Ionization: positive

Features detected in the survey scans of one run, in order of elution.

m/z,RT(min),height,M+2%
138.977,16.10,1.8e1,-
593.592,16.10,1.6e1,-
165.992,16.10,1.5e1,-
507.488,16.10,7.1e0,-
490.442,16.10,6.1e0,-
620.626,16.11,3.2e1,-
115.968,16.11,1.4e1,-
480.448,16.11,1.0e1,-
580.584,16.12,3.9e1,-
564.561,16.12,3.9e1,-
576.557,16.12,2.7e1,-
574.534,16.12,1.8e1,-
513.522,16.12,9.1e0,-
315.179,16.12,6.1e0,-
622.622,16.13,2.9e1,-
494.815,16.13,2.1e1,-
101.505,16.13,1.4e1,-
128.951,16.13,4.1e0,-
678.659,16.13,1.1e1,-
142.101,16.13,8.1e0,-
550.536,16.14,2.6e1,-
273.168,16.14,2.2e1,-
726.698,16.14,8.1e0,-
145.960,16.15,2.8e1,-
142.992,16.15,1.7e1,-
284.297,16.15,1.4e1,-
715.200,16.15,1.2e1,-
602.576,16.16,2.5e1,-
319.305,16.17,3.2e1,-
170.097,16.17,2.0e1,-
512.529,16.17,1.7e1,-
487.365,16.17,1.6e1,-
286.912,16.17,1.4e1,-
310.318,16.18,3.4e1,-
642.590,16.18,1.4e1,-
670.648,16.18,8.1e0,-
414.278,16.18,7.1e0,-
564.553,16.19,3.4e1,-
618.603,16.19,2.5e1,-
250.180,16.19,1.5e1,-
560.511,16.19,1.4e1,-
672.661,16.19,1.2e1,-
568.593,16.19,3.3e1,-
524.529,16.19,2.8e1,-
630.593,16.19,2.3e1,-
538.540,16.20,3.2e1,-
568.576,16.20,3.2e1,-
591.577,16.20,1.7e1,-
384.350,16.20,9.1e0,-
552.552,16.22,3.1e1,-
413.276,16.22,2.0e1,-
630.612,16.22,1.7e1,-
186.989,16.23,3.2e1,-
620.623,16.23,2.9e1,-
182.194,16.23,2.7e1,-
245.886,16.23,2.2e1,-
567.574,16.23,2.0e1,-
612.655,16.23,6.3e0,-
597.592,16.24,1.6e1,-
583.601,16.24,1.2e1,-
605.595,16.24,1.6e1,-
565.550,16.24,1.5e1,-
597.621,16.24,1.3e1,-
149.025,16.24,1.1e1,-
633.152,16.25,3.4e1,-
608.616,16.25,3.1e1,-
706.729,16.25,7.1e0,-
578.566,16.26,3.7e1,-
101.509,16.26,1.6e1,-
102.090,16.26,1.4e1,-
621.632,16.26,1.3e1,-
592.583,16.27,3.9e1,-
606.599,16.27,3.3e1,-
652.675,16.27,1.4e1,-
620.609,16.28,3.0e1,-
562.528,16.28,2.5e1,-
100.012,16.28,1.8e1,-
142.992,16.29,1.5e1,-
105.956,16.29,1.4e1,-
532.484,16.29,1.3e1,-
676.683,16.29,1.3e1,-
623.636,16.29,1.2e1,-
536.526,16.30,2.6e1,-
223.995,16.30,2.8e1,-
554.581,16.30,2.6e1,-
644.621,16.30,1.7e1,-
595.600,16.30,1.4e1,-
563.535,16.30,1.1e1,-
589.557,16.30,1.0e1,-
561.523,16.30,8.1e0,-
101.965,16.30,7.5e0,-
102.067,16.30,5.1e0,-
103.958,16.31,3.1e1,-
616.574,16.31,2.5e1,-
593.585,16.31,2.1e1,-
656.607,16.31,1.7e1,-
113.964,16.31,1.4e1,-
157.088,16.31,1.3e1,-
113.014,16.32,1.7e1,-
546.506,16.32,1.4e1,-
654.585,16.32,8.4e0,-
494.495,16.32,7.1e0,-
588.545,16.33,2.3e1,-
646.640,16.33,2.0e1,-
630.608,16.33,1.8e1,-
524.518,16.34,2.4e1,-
136.025,16.34,1.7e1,-
520.480,16.35,1.5e1,-
541.542,16.35,1.0e1,-
100.014,16.35,1.4e1,-
592.583,16.36,3.5e1,-
590.563,16.36,3.0e1,-
145.955,16.36,1.9e1,-
142.994,16.36,1.8e1,-
506.491,16.36,1.2e1,-
115.966,16.36,1.1e1,-
142.100,16.36,1.0e1,-
103.956,16.37,3.2e1,-
140.999,16.37,3.1e1,-
550.537,16.37,2.9e1,-
632.619,16.37,2.5e1,-
511.500,16.37,9.1e0,-
480.470,16.37,6.1e0,-
607.618,16.38,1.7e1,-
618.596,16.39,2.8e1,-
658.632,16.39,1.9e1,-
581.577,16.39,1.7e1,-
113.018,16.39,1.7e1,-
570.468,16.39,1.6e1,-
498.509,16.39,1.3e1,-
596.611,16.40,2.2e1,-
715.195,16.40,1.1e1,-
686.673,16.40,1.0e1,-
315.190,16.40,7.1e0,-
629.584,16.40,6.1e0,-
407.323,16.40,6.1e0,-
186.990,16.41,2.0e1,-
650.657,16.41,1.9e1,-
617.578,16.41,1.3e1,-
113.964,16.41,1.0e1,-
566.572,16.41,3.9e1,-
241.887,16.41,2.1e1,-
595.605,16.41,1.5e1,-
250.175,16.41,1.4e1,-
578.568,16.42,3.1e1,-
622.638,16.42,2.4e1,-
413.274,16.42,1.9e1,-
928.222,16.42,6.1e0,-
604.582,16.43,3.6e1,-
102.129,16.43,3.3e1,-
564.547,16.43,2.8e1,-
579.591,16.43,1.7e1,-
124.092,16.43,1.1e1,-
336.330,16.43,8.1e0,-
590.572,16.44,3.1e1,-
182.197,16.44,2.7e1,-
582.599,16.44,2.1e1,-
638.220,16.44,2.1e1,-
577.564,16.44,1.9e1,-
534.509,16.44,1.6e1,-
470.484,16.44,8.1e0,-
625.211,16.45,3.8e1,-
576.555,16.45,2.9e1,-
149.931,16.45,9.1e0,-
730.763,16.45,4.1e0,-
626.200,16.46,3.5e1,-
592.599,16.46,3.5e1,-
243.891,16.46,3.2e1,-
552.553,16.46,3.0e1,-
103.960,16.46,3.1e1,-
634.637,16.46,2.3e1,-
607.607,16.46,1.6e1,-
157.090,16.46,1.4e1,-
521.483,16.47,1.1e1,-
480.449,16.47,8.1e0,-
536.518,16.48,1.9e1,-
614.170,16.48,1.5e1,-
223.989,16.48,1.4e1,-
143.001,16.48,1.2e1,-
515.435,16.48,1.0e1,-
740.707,16.48,5.1e0,-
578.559,16.49,2.5e1,-
494.825,16.49,2.2e1,-
707.508,16.49,6.1e0,-
621.627,16.50,1.6e1,-
149.028,16.50,1.4e1,-
482.480,16.50,1.0e1,-
274.174,16.50,8.1e0,-
146.986,16.51,3.8e1,-
580.592,16.51,3.6e1,-
608.625,16.52,2.4e1,-
554.563,16.52,2.0e1,-
489.391,16.52,1.0e1,-
165.996,16.52,7.1e0,-
324.328,16.52,2.8e1,-
594.603,16.52,2.7e1,-
674.668,16.52,1.4e1,-
136.028,16.52,1.3e1,-
542.558,16.52,9.5e0,-
257.142,16.52,8.1e0,-
718.724,16.52,7.1e0,-
580.582,16.54,3.4e1,-
576.549,16.54,2.3e1,-
526.537,16.54,1.7e1,-
339.349,16.54,1.6e1,-
642.609,16.54,8.1e0,-
494.813,16.55,1.9e1,-
391.290,16.55,1.7e1,-
284.911,16.55,1.4e1,-
157.082,16.55,1.1e1,-
471.357,16.55,4.1e0,-
578.577,16.56,3.0e1,-
453.787,16.56,2.6e1,-
626.189,16.56,1.2e1,-
142.095,16.56,6.0e0,-
592.588,16.57,2.4e1,-
142.989,16.57,1.2e1,-
101.507,16.57,6.1e0,-
143.963,16.57,3.2e1,-
618.611,16.57,2.3e1,-
634.638,16.57,1.9e1,-
399.312,16.57,1.6e1,-
100.508,16.58,2.3e1,-
529.412,16.58,1.2e1,-
215.126,16.59,1.3e1,-
603.581,16.59,1.0e1,-
406.333,16.60,2.1e1,-
112.088,16.60,1.6e1,-
508.481,16.60,1.4e1,-
136.024,16.60,1.2e1,-
534.511,16.61,1.7e1,-
621.614,16.61,1.6e1,-
100.512,16.61,1.6e1,-
633.629,16.61,1.5e1,-
643.569,16.61,6.1e0,-
182.193,16.62,2.6e1,-
265.963,16.62,7.1e0,-
139.992,16.63,2.9e1,-
111.520,16.63,1.7e1,-
105.956,16.63,1.7e1,-
544.479,16.63,8.1e0,-
557.565,16.63,6.1e0,-
606.594,16.63,2.1e1,-
140.998,16.63,1.8e1,-
522.504,16.63,1.7e1,-
526.526,16.63,1.4e1,-
129.991,16.63,1.0e1,-
606.619,16.65,2.2e1,-
399.321,16.65,1.1e1,-
145.991,16.65,7.1e0,-
182.190,16.66,2.9e1,-
261.149,16.66,2.8e1,-
429.248,16.66,2.2e1,-
616.588,16.66,1.4e1,-
512.517,16.66,1.4e1,-
642.574,16.66,7.1e0,-
675.660,16.66,6.1e0,-
103.957,16.67,2.4e1,-
496.488,16.67,1.6e1,-
487.371,16.67,1.6e1,-
648.634,16.67,1.5e1,-
552.551,16.68,2.5e1,-
284.907,16.68,9.1e0,-
569.611,16.68,7.0e0,-
784.584,16.68,2.0e1,-
590.565,16.68,1.9e1,-
250.184,16.68,1.4e1,-
579.586,16.68,1.4e1,-
509.496,16.68,9.1e0,-
223.988,16.68,9.1e0,-
578.571,16.69,3.3e1,-
570.618,16.69,1.5e1,-
102.088,16.69,1.4e1,-
444.337,16.69,8.1e0,-
566.565,16.70,2.7e1,-
609.633,16.70,1.5e1,-
170.096,16.70,1.2e1,-
632.624,16.71,2.0e1,-
265.973,16.71,1.1e1,-
142.988,16.71,8.9e0,-
236.172,16.71,8.3e0,-
217.106,16.72,1.8e1,-
586.545,16.72,9.1e0,-
624.634,16.73,1.7e1,-
100.508,16.73,1.5e1,-
560.501,16.73,1.1e1,-
541.555,16.73,6.1e0,-
184.988,16.73,1.9e1,-
524.513,16.73,1.9e1,-
618.604,16.73,1.5e1,-
522.506,16.73,1.2e1,-
199.180,16.74,7.1e0,-
602.560,16.75,1.9e1,-
550.526,16.75,1.8e1,-
759.211,16.75,1.0e1,-
668.592,16.75,7.1e0,-
229.146,16.76,1.8e1,-
519.137,16.77,3.6e1,-
604.585,16.77,2.5e1,-
582.598,16.77,2.4e1,-
568.588,16.77,2.1e1,-
532.492,16.77,1.5e1,-
226.958,16.77,9.8e0,-
147.935,16.77,8.0e0,-
317.192,16.77,4.1e0,-
606.606,16.78,2.7e1,-
406.331,16.78,1.7e1,-
660.645,16.78,1.6e1,-
129.989,16.78,1.2e1,-
243.122,16.78,7.1e0,-
520.148,16.79,3.1e1,-
394.322,16.79,1.4e1,-
603.573,16.79,1.4e1,-
579.568,16.79,1.3e1,-
574.541,16.79,1.2e1,-
678.696,16.79,1.1e1,-
705.703,16.79,7.1e0,-
557.106,16.79,3.6e1,-
608.616,16.79,3.5e1,-
690.713,16.79,8.1e0,-
594.608,16.80,3.0e1,-
564.549,16.80,2.4e1,-
646.632,16.80,1.8e1,-
567.572,16.80,1.3e1,-
103.954,16.81,2.5e1,-
581.206,16.81,1.5e1,-
566.201,16.81,1.5e1,-
171.155,16.81,1.0e1,-
558.503,16.81,8.5e0,-
550.550,16.82,2.0e1,-
105.960,16.82,1.3e1,-
136.024,16.82,1.2e1,-
425.219,16.82,1.0e1,-
331.214,16.82,9.9e0,-
470.475,16.82,8.1e0,-
217.110,16.83,2.3e1,-
596.620,16.83,2.0e1,-
487.368,16.83,1.6e1,-
659.638,16.83,8.1e0,-
751.533,16.83,5.1e0,-
712.651,16.84,7.1e0,-
574.549,16.84,1.7e1,-
596.614,16.85,2.5e1,-
143.962,16.85,1.3e1,-
607.620,16.85,1.3e1,-
688.666,16.85,1.2e1,-
112.088,16.85,1.1e1,-
647.638,16.85,1.0e1,-
602.565,16.86,1.8e1,-
443.329,16.86,1.6e1,-
570.611,16.86,9.1e0,-
392.287,16.87,1.3e1,-
649.673,16.87,8.8e0,-
149.026,16.88,2.1e1,-
510.511,16.88,1.6e1,-
605.592,16.88,1.2e1,-
707.515,16.88,8.1e0,-
271.182,16.88,5.1e0,-
359.239,16.89,1.7e1,-
581.584,16.89,1.5e1,-
537.522,16.89,1.1e1,-
100.511,16.89,9.8e0,-
603.582,16.89,8.1e0,-
679.504,16.89,5.1e0,-
217.105,16.90,2.2e1,-
678.686,16.90,1.7e1,-
674.665,16.90,1.3e1,-
620.618,16.90,2.6e1,-
406.338,16.90,2.2e1,-
157.084,16.90,1.3e1,-
532.483,16.90,1.1e1,-
494.483,16.90,7.1e0,-
594.607,16.91,3.0e1,-
560.517,16.91,1.4e1,-
571.479,16.91,9.1e0,-
580.587,16.92,3.2e1,-
632.616,16.92,2.3e1,-
622.618,16.92,2.2e1,-
595.593,16.93,1.3e1,-
506.465,16.93,1.0e1,-
112.116,16.93,5.1e0,-
110.024,16.93,3.0e0,-
149.030,16.94,1.8e1,-
586.545,16.94,1.0e1,-
606.611,16.95,2.8e1,-
590.572,16.95,2.1e1,-
610.625,16.95,2.9e1,-
582.597,16.95,2.4e1,-
616.583,16.95,1.8e1,-
124.088,16.95,9.1e0,-
140.999,16.96,9.1e0,-
663.457,16.96,8.1e0,-
487.382,16.97,1.9e1,-
624.643,16.97,1.4e1,-
136.023,16.97,1.3e1,-
376.325,16.98,1.9e1,-
147.932,16.98,1.1e1,-
543.451,16.98,8.5e0,-
360.330,16.99,3.8e1,-
303.316,16.99,1.8e1,-
